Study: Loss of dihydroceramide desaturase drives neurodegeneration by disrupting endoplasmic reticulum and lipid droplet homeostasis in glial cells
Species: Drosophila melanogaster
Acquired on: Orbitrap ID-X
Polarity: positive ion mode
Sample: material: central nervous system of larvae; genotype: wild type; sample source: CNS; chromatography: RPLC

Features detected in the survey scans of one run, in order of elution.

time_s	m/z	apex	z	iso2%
828	978.500	4.3e4	1	-
828	739.431	4.2e4	-	-
828	790.559	4.1e4	1	-
829	762.528	2.4e5	1	10
829	1265.985	8.7e4	-	-
829	720.601	8.6e4	1	-
829	767.484	6.5e4	1	-
829	745.502	4.6e4	1	-
829	897.388	3.9e4	1	-
830	1006.766	1.6e5	1	25
830	1344.980	6.7e4	1	47
830	911.440	5.2e4	-	-
830	813.612	4.4e4	1	-
830	570.458	3.9e4	-	-
830	727.508	1.2e5	1	-
830	888.455	5.3e4	1	-
830	799.596	5.2e4	1	-
830	757.459	4.4e4	-	-
832	910.437	9.1e4	-	-
832	902.468	8.2e4	-	-
832	811.482	4.2e4	1	-
832	726.504	2.6e5	-	-
832	756.455	1.1e5	-	-
832	932.419	7.6e4	1	-
833	618.513	2.9e5	-	-
833	539.374	1.5e5	1	-
833	561.430	9.9e4	1	-
833	571.472	5.8e4	-	-
833	924.450	4.9e4	1	-
833	903.472	3.9e4	-	-
833	590.481	9.8e4	1	-
833	575.445	8.8e4	1	-
833	736.480	4.6e4	-	-
834	619.516	1.1e5	1	-
834	552.197	7.0e4	-	-
836	823.604	1.0e5	1	-
836	462.845	9.8e4	-	-
836	304.888	5.3e4	-	-
836	610.810	4.3e4	-	-
838	549.488	1.6e5	1	10
838	831.499	1.6e5	1	-
838	809.518	1.4e5	1	16
838	854.576	1.0e5	1	-
838	742.538	7.2e4	1	-
838	220.935	2.7e5	-	-
838	780.577	1.4e5	1	-
838	752.546	1.1e5	1	6
838	737.510	8.3e4	1	-
838	853.481	5.4e4	-	-
838	723.494	4.8e4	1	-
838	679.457	4.8e4	1	-
840	610.504	6.2e4	1	-
840	582.473	4.3e4	1	-
840	636.460	7.9e4	1	-
840	638.809	5.4e4	-	-
840	456.828	5.2e4	-	-
841	616.827	6.7e4	-	-
843	788.544	8.1e4	1	-
844	612.483	1.1e5	1	-
847	837.497	2.4e5	-	-
847	788.591	1.4e5	1	20
847	972.447	1.2e5	1	14
847	774.575	1.0e5	1	10
847	768.494	8.9e4	1	-
847	814.490	7.4e4	-	-
847	966.432	5.5e4	1	-
847	1148.411	5.5e4	1	-
847	1104.447	5.3e4	-	-
847	810.478	5.1e4	1	29
847	1126.429	6.2e4	1	-
847	944.450	5.2e4	1	-
847	851.493	3.9e4	2	-
847	950.465	2.1e5	1	14
847	1460.068	1.4e5	1	46
847	753.021	8.1e4	-	-
847	817.643	6.6e4	1	21
847	731.572	5.8e4	-	-
848	838.501	8.2e4	-	-
848	906.502	7.9e4	1	14
848	831.658	6.8e4	1	-
848	821.510	4.6e4	1	-
849	936.568	4.4e4	-	-
850	661.482	2.2e5	1	10
850	676.518	1.7e5	1	11
850	647.466	1.7e5	1	-
850	820.507	1.1e5	-	-
850	756.478	1.0e5	1	-
850	641.385	5.5e4	-	-
850	753.626	4.4e4	-	-
852	914.471	4.5e4	1	-
852	751.619	3.1e5	1	-
852	760.489	3.1e5	1	10
852	768.554	9.9e4	1	11
852	782.471	9.5e4	1	-
852	936.452	7.1e4	1	15
852	376.313	5.1e4	2	-
852	1468.036	4.9e4	-	-
852	787.596	4.8e4	-	-
852	958.434	4.5e4	1	-
852	652.515	4.2e4	1	-
855	817.259	8.0e4	-	-
855	803.243	3.1e5	1	48
855	818.260	6.8e4	1	34
855	860.421	4.9e4	-	-
856	706.439	7.9e4	1	-
856	521.456	6.8e4	1	-
856	700.427	4.4e4	-	-
857	684.458	1.9e5	1	-
857	672.541	1.1e5	1	-
857	1056.464	6.9e4	-	-
857	468.390	4.7e4	-	-
857	937.657	4.0e4	-	-
857	838.439	3.9e4	1	-
857	706.529	5.4e4	1	-
857	636.450	5.4e4	1	-
859	873.482	8.4e4	1	19
859	879.497	2.6e5	1	13
859	1033.478	1.5e5	1	19
859	1055.460	1.2e5	-	-
859	922.638	7.6e4	1	-
859	253.239	7.1e4	-	-
859	936.653	5.6e4	-	-
859	964.474	5.5e4	-	-
859	494.566	5.2e4	-	-
859	1093.409	5.1e4	-	-
859	1011.497	4.4e4	1	-
859	1049.445	4.4e4	-	-
859	1077.442	7.0e4	1	20
859	1099.424	4.5e4	1	-
859	1231.423	4.3e4	1	-
859	1071.427	4.2e4	1	-
861	636.516	1.1e5	1	-
862	763.521	9.1e4	-	-
862	805.479	8.9e4	-	-
862	635.512	2.5e5	-	-
862	700.491	9.6e4	1	-
862	784.500	6.2e4	-	-
862	1002.421	6.2e4	-	-
864	805.570	1.7e5	1	-
864	958.458	1.2e5	1	18
864	798.460	6.7e4	-	-
864	748.572	5.5e4	-	-
864	804.476	2.0e5	-	-
864	980.440	1.1e5	1	19
864	936.476	9.3e4	1	-
864	812.625	9.0e4	1	-
864	861.632	4.6e4	-	-
864	820.443	4.4e4	1	-
864	848.515	3.9e4	-	-
864	902.575	3.8e4	-	-
864	847.617	5.5e4	1	-
864	1024.403	5.3e4	-	-
866	549.488	2.0e5	1	13
866	998.463	1.3e5	1	-
866	721.501	9.2e4	-	-
866	766.559	8.9e4	1	-
866	956.505	7.7e4	-	-
866	722.505	7.3e4	-	-
866	781.545	6.7e4	-	-
866	742.583	6.7e4	1	-
866	754.538	6.6e4	-	-
866	1152.444	6.5e4	-	-
866	710.491	6.3e4	-	-
866	836.594	5.8e4	-	-
866	512.416	5.6e4	1	-
866	274.976	5.5e4	-	-
866	996.407	5.5e4	-	-
866	1168.413	5.4e4	-	-
866	352.321	4.7e4	-	-
866	719.542	4.7e4	-	-
866	371.316	4.6e4	-	-
866	1083.439	4.5e4	-	-
866	886.589	3.9e4	-	-
866	865.521	3.9e4	-	-
866	792.568	6.1e4	-	-
867	743.484	8.3e4	1	-
867	836.494	5.1e4	-	-
867	863.513	2.4e5	1	-
867	846.523	1.6e5	1	-
867	840.506	1.1e5	1	-
867	756.616	6.4e4	1	-
867	888.499	3.9e4	2	-
867	566.478	3.9e4	1	-
867	1153.447	3.9e4	-	-
868	976.481	2.0e5	1	19
868	760.565	1.7e5	-	-
868	530.348	1.2e5	-	-
868	225.207	1.2e5	-	-
868	932.517	1.0e5	-	-
868	795.513	9.0e4	-	-
868	858.677	7.9e4	-	-
868	779.037	7.9e4	1	-
868	816.613	6.8e4	-	-
868	877.508	6.1e4	2	-
868	970.465	6.1e4	-	-
868	775.527	5.3e4	2	-
868	837.498	5.3e4	1	-
868	1130.462	5.2e4	1	-
868	438.379	4.9e4	-	-
868	992.447	4.4e4	1	-
